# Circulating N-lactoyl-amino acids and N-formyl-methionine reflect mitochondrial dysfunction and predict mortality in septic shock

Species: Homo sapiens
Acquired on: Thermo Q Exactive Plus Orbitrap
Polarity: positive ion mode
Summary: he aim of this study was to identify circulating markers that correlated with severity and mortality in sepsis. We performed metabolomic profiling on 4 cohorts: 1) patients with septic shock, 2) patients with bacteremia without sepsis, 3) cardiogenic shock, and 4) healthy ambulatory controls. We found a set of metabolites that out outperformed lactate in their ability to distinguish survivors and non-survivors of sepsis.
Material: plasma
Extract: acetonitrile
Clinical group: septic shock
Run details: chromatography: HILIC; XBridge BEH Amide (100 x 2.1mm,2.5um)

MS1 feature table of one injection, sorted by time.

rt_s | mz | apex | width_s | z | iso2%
309 | 174.957 | 1.4e5 | 8 | - | -
309 | 299.062 | 1.4e5 | 9 | - | -
309 | 95.024 | 1.3e5 | 8 | - | -
309 | 409.112 | 1.2e5 | 6 | - | -
309 | 201.044 | 1.2e5 | 9 | - | -
309 | 184.047 | 1.2e5 | 8 | - | -
309 | 163.035 | 1.2e5 | 5 | - | -
309 | 408.180 | 1.1e5 | 6 | - | -
309 | 209.086 | 1.0e5 | 7 | - | -
311 | 517.063 | 1.5e6 | 6 | 1 | 13
311 | 162.076 | 1.2e6 | 19 | 1 | -
311 | 469.973 | 9.5e5 | 5 | - | -
311 | 365.105 | 9.0e5 | 5 | - | -
311 | 89.042 | 7.7e5 | 8 | - | -
311 | 458.202 | 7.5e5 | 3 | - | -
311 | 117.068 | 7.3e5 | 7 | - | -
311 | 203.063 | 6.9e5 | 12 | - | -
311 | 472.218 | 6.7e5 | 3 | - | -
311 | 463.157 | 6.7e5 | 5 | - | -
311 | 151.070 | 6.6e5 | 7 | - | -
311 | 334.093 | 6.3e5 | 6 | - | -
311 | 436.035 | 6.1e5 | 3 | - | -
311 | 471.968 | 6.1e5 | 5 | - | -
311 | 317.056 | 6.0e5 | 14 | - | -
311 | 371.125 | 5.1e5 | 6 | - | -
311 | 168.096 | 4.4e5 | 15 | - | -
311 | 269.074 | 3.7e5 | 5 | - | -
311 | 102.045 | 3.5e5 | 10 | - | -
311 | 144.982 | 3.3e5 | 15 | - | -
311 | 169.080 | 2.7e5 | 7 | - | -
311 | 209.065 | 2.6e5 | 13 | - | -
311 | 273.108 | 2.5e5 | 5 | - | -
311 | 598.191 | 2.4e5 | 8 | - | -
311 | 133.059 | 2.3e5 | 6 | - | -
311 | 340.113 | 2.3e5 | 6 | - | -
311 | 214.119 | 2.2e5 | 8 | - | -
311 | 188.071 | 2.1e5 | 16 | - | -
311 | 339.038 | 1.6e5 | 10 | - | -
311 | 160.025 | 1.6e5 | 9 | - | -
311 | 337.142 | 1.4e5 | 16 | - | -
311 | 203.071 | 1.3e5 | 10 | - | -
311 | 418.156 | 1.3e5 | 13 | - | -
311 | 248.089 | 1.3e5 | 7 | - | -
311 | 301.118 | 1.2e5 | 7 | - | -
311 | 209.092 | 1.2e5 | 16 | - | -
311 | 210.078 | 9.8e4 | 8 | - | -
312 | 326.087 | 1.3e6 | 5 | - | -
312 | 80.050 | 7.9e5 | 12 | - | -
312 | 477.173 | 7.2e5 | 5 | - | -
312 | 111.020 | 2.8e5 | 9 | - | -
312 | 281.113 | 2.4e5 | 5 | - | -
312 | 254.088 | 2.2e5 | 7 | - | -
312 | 224.059 | 2.0e5 | 6 | - | -
312 | 291.118 | 2.0e5 | 7 | - | -
312 | 188.092 | 2.0e5 | 13 | - | -
312 | 390.138 | 1.7e5 | 9 | - | -
312 | 88.039 | 1.6e5 | 12 | - | -
312 | 203.102 | 1.4e5 | 15 | - | -
312 | 258.119 | 9.8e4 | 8 | - | -
313 | 277.089 | 1.3e6 | 6 | - | -
313 | 519.220 | 8.3e5 | 5 | - | -
313 | 132.066 | 7.6e5 | 7 | - | -
313 | 574.084 | 4.8e5 | 5 | - | -
313 | 165.058 | 3.2e5 | 6 | - | -
313 | 145.097 | 2.9e5 | 15 | - | -
313 | 514.265 | 2.6e5 | 5 | - | -
313 | 74.060 | 2.5e5 | 13 | - | -
313 | 105.068 | 2.3e5 | 6 | - | -
313 | 218.139 | 2.0e5 | 7 | - | -
313 | 285.117 | 1.8e5 | 8 | - | -
313 | 403.057 | 1.0e5 | 8 | - | -
313 | 185.092 | 8.9e4 | 13 | - | -
314 | 184.094 | 9.1e5 | 5 | - | -
314 | 164.092 | 7.2e5 | 8 | - | -
314 | 758.194 | 4.3e5 | 6 | 1 | -
314 | 116.067 | 3.7e5 | 5 | - | -
314 | 283.140 | 3.6e5 | 5 | - | -
314 | 254.100 | 2.4e5 | 5 | - | -
314 | 227.083 | 1.7e5 | 17 | - | -
314 | 260.149 | 1.6e5 | 5 | - | -
314 | 136.037 | 1.1e5 | 8 | - | -
314 | 289.089 | 1.0e5 | 7 | - | -
314 | 172.097 | 8.2e4 | 12 | - | -
314 | 133.097 | 8.0e4 | 14 | - | -
314 | 232.118 | 7.6e4 | 6 | - | -
314 | 477.213 | 6.7e4 | 11 | - | -
314 | 199.181 | 6.1e4 | 12 | - | -
315 | 189.123 | 1.4e6 | 5 | - | -
315 | 127.050 | 1.3e6 | 6 | - | -
315 | 457.168 | 1.3e6 | 3 | - | -
315 | 114.066 | 1.1e6 | 27 | - | -
315 | 202.082 | 1.0e6 | 5 | 1 | -
315 | 343.064 | 8.7e5 | 5 | - | -
315 | 372.136 | 8.0e5 | 5 | - | -
315 | 104.107 | 7.2e5 | 14 | - | -
315 | 271.092 | 7.1e5 | 5 | - | -
315 | 190.107 | 6.7e5 | 7 | - | -
315 | 191.103 | 5.6e5 | 5 | - | -
315 | 240.061 | 5.4e5 | 5 | - | -
315 | 130.050 | 5.3e5 | 19 | - | -
315 | 265.105 | 3.9e5 | 7 | - | -
315 | 142.086 | 3.4e5 | 7 | - | -
315 | 208.118 | 2.8e5 | 5 | - | -
315 | 163.110 | 2.7e5 | 5 | - | -
315 | 258.109 | 2.6e5 | 5 | - | -
315 | 85.040 | 2.4e5 | 44 | - | -
315 | 139.050 | 2.2e5 | 5 | - | -
315 | 227.139 | 1.6e5 | 8 | - | -
315 | 430.161 | 1.5e5 | 8 | - | -
315 | 187.108 | 1.4e5 | 17 | - | -
315 | 110.060 | 1.3e5 | 8 | - | -
315 | 136.062 | 1.2e5 | 6 | - | -
315 | 224.095 | 1.1e5 | 21 | - | -
315 | 161.038 | 1.0e5 | 6 | - | -
315 | 309.131 | 1.0e5 | 7 | - | -
315 | 244.093 | 8.7e4 | 9 | - | -
315 | 483.128 | 8.5e4 | 9 | - | -
315 | 404.049 | 7.8e4 | 7 | - | -
315 | 208.064 | 7.6e4 | 5 | - | -
315 | 180.069 | 7.4e4 | 7 | - | -
315 | 158.118 | 7.0e4 | 11 | - | -
316 | 205.118 | 1.2e6 | 7 | 1 | -
316 | 396.108 | 1.1e6 | 4 | - | -
316 | 285.156 | 4.4e5 | 4 | - | -
316 | 156.077 | 3.8e5 | 8 | - | -
316 | 262.128 | 3.8e5 | 6 | - | -
316 | 229.088 | 3.8e5 | 5 | - | -
316 | 362.151 | 3.7e5 | 26 | - | -
316 | 110.071 | 3.3e5 | 7 | - | -
316 | 81.045 | 2.2e5 | 9 | - | -
316 | 270.121 | 1.8e5 | 6 | - | -
316 | 249.085 | 1.7e5 | 16 | - | -
316 | 194.102 | 1.5e5 | 9 | - | -
316 | 192.102 | 1.3e5 | 11 | - | -
316 | 74.024 | 8.9e4 | 8 | - | -
316 | 220.064 | 8.2e4 | 5 | - | -
317 | 245.161 | 7.6e5 | 6 | - | -
317 | 402.054 | 7.4e5 | 9 | - | -
317 | 170.039 | 6.1e5 | 5 | - | -
317 | 208.100 | 4.3e5 | 6 | - | -
317 | 337.064 | 3.9e5 | 5 | - | -
317 | 210.062 | 3.1e5 | 5 | - | -
317 | 227.103 | 2.0e5 | 5 | - | -
317 | 213.123 | 1.7e5 | 15 | - | -
317 | 245.139 | 1.7e5 | 5 | - | -
317 | 170.033 | 1.6e5 | 5 | - | -
317 | 169.060 | 7.9e4 | 7 | - | -
319 | 267.109 | 1.4e6 | 5 | - | -
319 | 346.222 | 1.1e6 | 5 | 1 | -
319 | 388.074 | 7.4e5 | 5 | - | -
319 | 267.120 | 7.1e5 | 7 | - | -
319 | 120.081 | 6.2e5 | 6 | - | -
319 | 305.134 | 4.6e5 | 6 | - | -
319 | 432.064 | 4.2e5 | 6 | - | -
319 | 205.101 | 4.0e5 | 5 | - | -
319 | 228.098 | 3.9e5 | 5 | - | -
319 | 102.055 | 3.6e5 | 8 | - | -
319 | 255.145 | 1.3e5 | 5 | - | -
319 | 182.092 | 1.1e5 | 7 | - | -
319 | 139.098 | 8.7e4 | 7 | - | -
319 | 196.096 | 8.1e4 | 8 | - | -
319 | 255.084 | 5.8e4 | 8 | - | -
320 | 494.202 | 1.4e6 | 5 | 1 | -
320 | 114.092 | 1.3e6 | 11 | 1 | -
320 | 233.063 | 1.1e6 | 5 | - | -
320 | 215.139 | 9.1e5 | 21 | 1 | -
320 | 344.207 | 7.1e5 | 5 | 1 | -
320 | 202.069 | 6.3e5 | 5 | - | -
320 | 88.076 | 5.7e5 | 13 | - | -
320 | 194.118 | 5.6e5 | 27 | - | -
320 | 93.065 | 5.1e5 | 6 | - | -
320 | 306.155 | 4.4e5 | 5 | - | -
320 | 397.122 | 3.3e5 | 4 | - | -
320 | 275.074 | 3.1e5 | 5 | - | -
320 | 307.026 | 2.6e5 | 4 | - | -
320 | 147.113 | 2.5e5 | 11 | - | -
320 | 173.056 | 2.3e5 | 5 | - | -
320 | 178.107 | 2.2e5 | 8 | - | -
320 | 170.092 | 2.0e5 | 20 | - | -
320 | 150.039 | 1.9e5 | 5 | - | -
320 | 230.186 | 1.8e5 | 8 | - | -
320 | 99.055 | 1.8e5 | 27 | - | -
320 | 175.144 | 1.2e5 | 6 | - | -
320 | 175.119 | 1.0e5 | 12 | - | -
320 | 235.079 | 9.1e4 | 6 | - | -
320 | 226.155 | 8.8e4 | 7 | - | -
320 | 289.072 | 8.2e4 | 7 | - | -
320 | 349.073 | 7.7e4 | 8 | - | -
320 | 100.039 | 7.7e4 | 15 | - | -
320 | 342.191 | 6.6e4 | 5 | - | -
320 | 73.076 | 6.0e4 | 7 | - | -
321 | 213.000 | 6.3e5 | 5 | - | -
321 | 159.077 | 3.3e5 | 5 | - | -
321 | 75.055 | 2.4e5 | 12 | - | -
321 | 104.992 | 8.5e4 | 6 | - | -
321 | 76.076 | 6.7e4 | 6 | - | -
321 | 101.071 | 6.4e4 | 11 | - | -
321 | 124.039 | 5.9e4 | 8 | - | -
322 | 245.107 | 9.4e5 | 4 | - | -
322 | 273.108 | 7.6e5 | 4 | - | -
322 | 218.043 | 4.5e5 | 7 | - | -
322 | 279.048 | 2.5e5 | 4 | - | -
322 | 375.098 | 2.2e5 | 9 | - | -
322 | 446.135 | 1.3e5 | 4 | - | -
322 | 216.123 | 1.0e5 | 7 | - | -
322 | 221.042 | 1.0e5 | 6 | - | -
322 | 99.067 | 7.2e4 | 6 | - | -
322 | 97.076 | 7.0e4 | 6 | - | -
323 | 176.128 | 6.8e5 | 5 | - | -
323 | 282.903 | 2.6e5 | 7 | - | -
323 | 203.139 | 2.5e5 | 5 | - | -
325 | 158.021 | 1.0e6 | 6 | - | -
325 | 146.118 | 9.4e5 | 5 | - | -
325 | 204.042 | 8.0e5 | 4 | - | -
325 | 198.053 | 7.1e5 | 6 | - | -
325 | 414.744 | 2.0e5 | 5 | - | -
325 | 370.754 | 1.5e5 | 7 | - | -
326 | 156.042 | 1.5e6 | 13 | - | -
326 | 256.982 | 1.1e6 | 7 | - | -
326 | 244.947 | 6.1e5 | 8 | - | -
326 | 182.058 | 4.5e5 | 6 | - | -
326 | 279.110 | 4.5e5 | 13 | - | -
326 | 263.002 | 4.2e5 | 7 | - | -
326 | 179.982 | 3.9e5 | 6 | - | -
326 | 218.993 | 2.6e5 | 5 | - | -
326 | 136.921 | 2.3e5 | 7 | - | -
326 | 378.786 | 1.8e5 | 5 | - | -
326 | 317.003 | 1.8e5 | 6 | - | -
326 | 242.079 | 1.8e5 | 10 | - | -
326 | 191.982 | 1.6e5 | 7 | - | -
326 | 138.932 | 1.5e5 | 7 | - | -
326 | 402.098 | 1.3e5 | 6 | - | -
326 | 148.940 | 1.1e5 | 6 | - | -
327 | 274.910 | 4.8e5 | 8 | - | -
327 | 136.949 | 4.7e5 | 12 | - | -
327 | 166.951 | 4.3e5 | 10 | - | -
327 | 365.087 | 4.2e5 | 7 | - | -
327 | 412.764 | 4.1e5 | 7 | - | -
327 | 77.927 | 3.6e5 | 5 | - | -
327 | 608.718 | 3.2e5 | 7 | - | -
327 | 632.759 | 3.0e5 | 6 | - | -
327 | 768.693 | 3.0e5 | 6 | - | -
327 | 356.855 | 2.7e5 | 8 | - | -
327 | 94.932 | 2.6e5 | 15 | - | -
327 | 169.961 | 2.2e5 | 7 | - | -
327 | 737.710 | 2.1e5 | 6 | - | -
327 | 572.760 | 1.9e5 | 7 | - | -
327 | 114.893 | 1.8e5 | 16 | - | -
327 | 722.724 | 1.6e5 | 9 | - | -
327 | 124.923 | 1.6e5 | 12 | - | -
327 | 534.785 | 1.4e5 | 14 | - | -
327 | 315.879 | 1.2e5 | 10 | - | -
327 | 276.908 | 1.1e5 | 6 | - | -
327 | 196.961 | 1.0e5 | 5 | - | -
327 | 351.099 | 9.0e4 | 14 | - | -
328 | 486.837 | 1.4e6 | 8 | 1 | 40
328 | 330.819 | 1.4e6 | 14 | - | -
328 | 530.827 | 1.4e6 | 12 | 1 | 44
328 | 374.809 | 1.2e6 | 14 | - | -
328 | 214.084 | 1.1e6 | 6 | - | -
328 | 472.785 | 1.0e6 | 13 | - | -
328 | 532.845 | 9.5e5 | 6 | 1 | -
328 | 822.779 | 9.1e5 | 6 | - | -
328 | 862.714 | 9.0e5 | 6 | 1 | 76
328 | 138.919 | 8.9e5 | 16 | - | -
328 | 414.897 | 8.7e5 | 7 | - | -
328 | 318.879 | 8.7e5 | 9 | - | -
328 | 122.925 | 8.6e5 | 13 | - | -
328 | 584.815 | 7.8e5 | 7 | - | -
328 | 630.823 | 7.3e5 | 6 | 1 | -
328 | 630.782 | 7.1e5 | 8 | - | -
328 | 276.850 | 6.7e5 | 13 | - | -
328 | 512.874 | 5.9e5 | 6 | - | -
328 | 824.778 | 5.9e5 | 6 | - | -
328 | 388.861 | 5.7e5 | 9 | - | -
328 | 960.691 | 5.4e5 | 6 | - | -
328 | 220.901 | 5.2e5 | 12 | - | -
328 | 112.896 | 5.2e5 | 15 | - | -
328 | 532.806 | 5.1e5 | 7 | - | -
328 | 294.880 | 4.8e5 | 10 | - | -
328 | 428.796 | 4.7e5 | 13 | - | -
328 | 474.784 | 4.4e5 | 7 | - | -
328 | 432.851 | 4.3e5 | 12 | - | -
328 | 376.825 | 4.3e5 | 10 | - | -
328 | 570.761 | 4.1e5 | 7 | - | -
328 | 632.782 | 4.1e5 | 6 | - | -
328 | 804.671 | 3.8e5 | 6 | - | -
328 | 376.806 | 3.7e5 | 13 | - | -
328 | 806.667 | 3.6e5 | 7 | - | -
328 | 716.747 | 3.6e5 | 3 | - | -
328 | 766.713 | 3.6e5 | 7 | - | -
328 | 586.812 | 3.6e5 | 6 | - | -
328 | 220.941 | 3.3e5 | 10 | - | -
328 | 610.851 | 3.3e5 | 5 | - | -
328 | 728.801 | 3.1e5 | 6 | - | -
328 | 138.934 | 3.0e5 | 9 | - | -
328 | 416.895 | 3.0e5 | 7 | - | -
328 | 618.770 | 2.9e5 | 6 | - | -
328 | 785.702 | 2.8e5 | 5 | - | -
328 | 320.876 | 2.8e5 | 7 | - | -
328 | 706.694 | 2.7e5 | 8 | - | -
328 | 79.990 | 2.5e5 | 13 | - | -
328 | 526.772 | 2.5e5 | 6 | - | -
328 | 638.737 | 2.4e5 | 3 | - | -
328 | 390.858 | 2.2e5 | 10 | - | -
328 | 637.739 | 2.2e5 | 6 | - | -
328 | 236.903 | 2.1e5 | 10 | - | -
328 | 98.926 | 2.1e5 | 16 | - | -
328 | 624.749 | 2.1e5 | 10 | - | -
328 | 534.805 | 2.1e5 | 8 | - | -
328 | 610.717 | 2.0e5 | 5 | - | -
328 | 510.740 | 2.0e5 | 8 | - | -
328 | 670.759 | 2.0e5 | 9 | - | -
328 | 454.832 | 1.9e5 | 9 | - | -
328 | 670.716 | 1.8e5 | 13 | - | -
328 | 514.832 | 1.8e5 | 8 | - | -
328 | 434.830 | 1.7e5 | 13 | - | -
328 | 83.222 | 1.7e5 | 9 | - | -
328 | 572.780 | 1.6e5 | 8 | - | -
328 | 434.849 | 1.5e5 | 13 | - | -
328 | 514.872 | 1.5e5 | 7 | - | -
328 | 355.012 | 1.5e5 | 5 | - | -
328 | 182.888 | 1.3e5 | 12 | - | -
328 | 222.899 | 1.3e5 | 12 | - | -
328 | 121.916 | 1.3e5 | 10 | - | -
328 | 308.850 | 1.2e5 | 5 | - | -
328 | 276.868 | 1.2e5 | 6 | - | -
328 | 490.833 | 1.1e5 | 8 | - | -
328 | 158.040 | 1.1e5 | 12 | - | -
328 | 463.064 | 1.0e5 | 9 | - | -
328 | 94.925 | 8.9e4 | 13 | - | -
329 | 180.871 | 1.3e6 | 14 | - | -
329 | 434.867 | 9.6e5 | 8 | - | -
329 | 230.079 | 7.8e5 | 6 | - | -
329 | 185.939 | 6.7e5 | 5 | - | -
329 | 194.905 | 6.7e5 | 13 | - | -
329 | 110.027 | 5.8e5 | 5 | - | -
329 | 668.737 | 4.7e5 | 12 | 1 | 79
329 | 283.916 | 2.9e5 | 5 | - | -
329 | 474.802 | 2.9e5 | 8 | - | -
329 | 138.933 | 2.8e5 | 9 | - | -
329 | 768.717 | 2.5e5 | 7 | - | -
329 | 736.713 | 2.3e5 | 8 | - | -
329 | 416.855 | 1.8e5 | 8 | - | -
329 | 588.752 | 1.7e5 | 7 | - | -
329 | 534.823 | 1.6e5 | 10 | - | -
329 | 256.300 | 1.4e5 | 35 | - | -
330 | 132.066 | 1.1e6 | 6 | - | -
330 | 660.862 | 9.7e5 | 6 | - | -
330 | 559.873 | 7.3e5 | 6 | - | -
330 | 207.978 | 6.5e5 | 6 | - | -
330 | 77.927 | 5.2e5 | 9 | - | -
330 | 265.035 | 4.6e5 | 5 | - | -
330 | 84.911 | 4.0e5 | 15 | - | -
330 | 121.923 | 3.4e5 | 14 | - | -
330 | 332.911 | 3.1e5 | 10 | - | -
330 | 564.882 | 2.6e5 | 5 | - | -
330 | 86.909 | 2.2e5 | 14 | - | -
330 | 332.927 | 1.5e5 | 8 | - | -
332 | 404.866 | 1.2e6 | 6 | - | -
332 | 319.910 | 1.1e6 | 6 | - | -
332 | 687.888 | 1.1e6 | 5 | - | -
332 | 224.943 | 1.1e6 | 5 | - | -
332 | 562.883 | 1.1e6 | 5 | - | -
332 | 464.906 | 1.0e6 | 5 | - | -
332 | 401.856 | 8.5e5 | 6 | - | -
332 | 491.934 | 8.0e5 | 3 | - | -
332 | 390.947 | 8.0e5 | 5 | - | -
332 | 461.895 | 7.0e5 | 5 | - | -
332 | 221.933 | 6.7e5 | 6 | - | -
332 | 502.843 | 5.7e5 | 6 | - | -
332 | 306.889 | 5.5e5 | 6 | - | -
332 | 689.888 | 5.3e5 | 5 | - | -
332 | 324.918 | 5.3e5 | 5 | - | -
332 | 366.911 | 4.9e5 | 6 | - | -
332 | 321.908 | 4.2e5 | 6 | - | -
332 | 692.898 | 4.1e5 | 5 | - | -
332 | 303.879 | 4.1e5 | 6 | - | -
332 | 499.833 | 4.0e5 | 6 | - | -
332 | 698.796 | 4.0e5 | 5 | - | -
332 | 756.838 | 3.8e5 | 7 | - | -
332 | 406.864 | 3.6e5 | 6 | - | -
332 | 368.927 | 3.4e5 | 5 | - | -
332 | 562.863 | 3.2e5 | 6 | - | -
332 | 172.973 | 3.1e5 | 3 | - | -
332 | 695.784 | 3.1e5 | 7 | - | -
332 | 363.901 | 3.0e5 | 5 | - | -
332 | 660.836 | 2.6e5 | 6 | - | -
332 | 753.828 | 2.6e5 | 5 | - | -
332 | 109.917 | 2.4e5 | 13 | - | -
332 | 420.897 | 2.2e5 | 6 | - | -
332 | 464.887 | 2.2e5 | 5 | - | -
332 | 403.853 | 2.2e5 | 5 | - | -
332 | 362.855 | 2.1e5 | 6 | - | -
332 | 406.845 | 2.1e5 | 5 | - | -
332 | 559.853 | 2.0e5 | 5 | - | -
332 | 365.916 | 1.7e5 | 6 | - | -
332 | 504.841 | 1.5e5 | 5 | - | -
332 | 634.783 | 1.4e5 | 9 | - | -
332 | 504.822 | 1.3e5 | 5 | - | -
